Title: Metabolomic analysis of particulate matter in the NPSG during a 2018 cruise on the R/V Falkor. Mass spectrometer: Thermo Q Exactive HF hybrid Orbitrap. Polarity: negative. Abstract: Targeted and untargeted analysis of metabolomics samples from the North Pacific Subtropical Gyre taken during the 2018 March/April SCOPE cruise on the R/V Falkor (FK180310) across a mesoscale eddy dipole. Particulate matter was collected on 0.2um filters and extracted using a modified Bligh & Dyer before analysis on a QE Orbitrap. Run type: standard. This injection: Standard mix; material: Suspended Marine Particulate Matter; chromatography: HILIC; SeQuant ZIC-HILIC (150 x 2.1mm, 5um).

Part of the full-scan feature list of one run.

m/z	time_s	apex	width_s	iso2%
201.078	6	1.7e6	5	-
210.078	6	1.7e6	3	-
89.023	6	1.7e6	4	-
169.051	6	1.7e6	5	-
164.082	6	1.7e6	6	-
138.030	6	1.7e6	6	-
183.067	6	1.7e6	4	-
225.089	6	1.6e6	3	-
138.066	6	1.6e6	3	-
89.013	6	1.6e6	3	-
199.098	6	1.5e6	5	-
174.078	6	1.5e6	3	-
185.046	6	1.5e6	3	-
174.067	6	1.5e6	3	-
156.056	6	1.5e6	3	-
227.201	6	1.4e6	4	-
121.028	6	1.4e6	5	-
122.071	6	1.4e6	3	-
94.040	6	1.3e6	3	-
230.105	6	1.3e6	3	-
203.093	6	1.3e6	3	-
223.074	6	1.3e6	3	-
96.959	6	1.3e6	5	-
215.093	6	1.2e6	3	-
135.019	6	1.2e6	5	-
211.073	6	1.2e6	4	-
228.089	6	1.2e6	3	-
138.019	6	1.2e6	4	-
200.057	6	1.1e6	4	-
188.057	6	1.1e6	5	-
87.008	6	1.1e6	4	-
199.062	6	1.1e6	5	-
213.089	6	1.1e6	3	-
193.073	6	1.0e6	5	-
95.060	6	1.0e6	3	-
100.002	6	9.9e5	6	-
449.862	6	9.5e5	3	-
112.039	6	9.4e5	3	-
201.114	6	9.1e5	5	-
151.062	6	8.9e5	5	-
129.091	6	8.3e5	5	-
165.077	6	8.1e5	4	-
191.093	6	8.0e5	3	-
83.024	7	2.3e7	6	-
68.013	7	1.5e7	3	-
65.013	7	1.2e7	3	-
95.024	7	4.8e6	3	-
108.019	7	4.6e6	4	-
98.024	7	4.5e6	4	-
124.051	7	3.5e6	4	-
111.019	7	3.2e6	6	-
86.024	7	2.9e6	5	-
96.008	7	2.8e6	4	-
69.008	7	2.7e6	3	-
99.019	7	2.4e6	4	-
75.008	7	2.1e6	5	-
123.019	7	2.1e6	3	-
74.024	7	1.8e6	7	-
135.030	7	1.5e6	5	-
139.050	7	1.4e6	5	-
110.024	7	1.2e6	3	-
140.046	7	1.2e6	4	-
176.046	7	1.1e6	5	-
114.019	7	1.1e6	5	-
72.008	7	7.8e5	5	-
416.900	8	3.3e6	4	-
408.884	8	1.2e6	4	-
80.011	8	3.4e6	6	-
60.008	8	2.3e6	61	-
145.983	8	1.8e6	4	-
61.987	9	3.4e6	6	-
60.983	11	9.5e5	11	-
194.905	15	1.1e6	28	-
60.983	19	9.2e5	8	-
106.040	21	9.8e6	5	-
91.029	21	1.6e6	5	-
145.051	21	1.4e6	5	-
65.013	21	1.1e6	5	-
82.040	21	1.0e6	5	-
92.024	21	8.2e5	5	-
109.040	22	2.8e6	5	-
94.979	29	1.8e6	23	-
61.001	44	1.0e6	57	-
60.983	49	7.9e5	16	-
212.075	50	3.9e7	1232	-
156.012	50	2.1e6	32	-
120.056	50	1.3e6	11	-
121.051	50	1.0e6	12	-
130.040	50	1.0e6	12	-
148.051	50	9.4e5	12	-
118.040	50	9.3e5	11	-
150.066	50	8.9e5	12	-
186.078	50	8.5e5	14	-
107.043	50	8.2e5	12	-
214.071	51	1.7e6	411	-
109.040	53	2.3e6	7	-
60.983	63	1.1e6	34	-
106.040	68	1.3e7	6	-
83.024	68	4.3e6	6	-
109.040	68	2.9e6	6	-
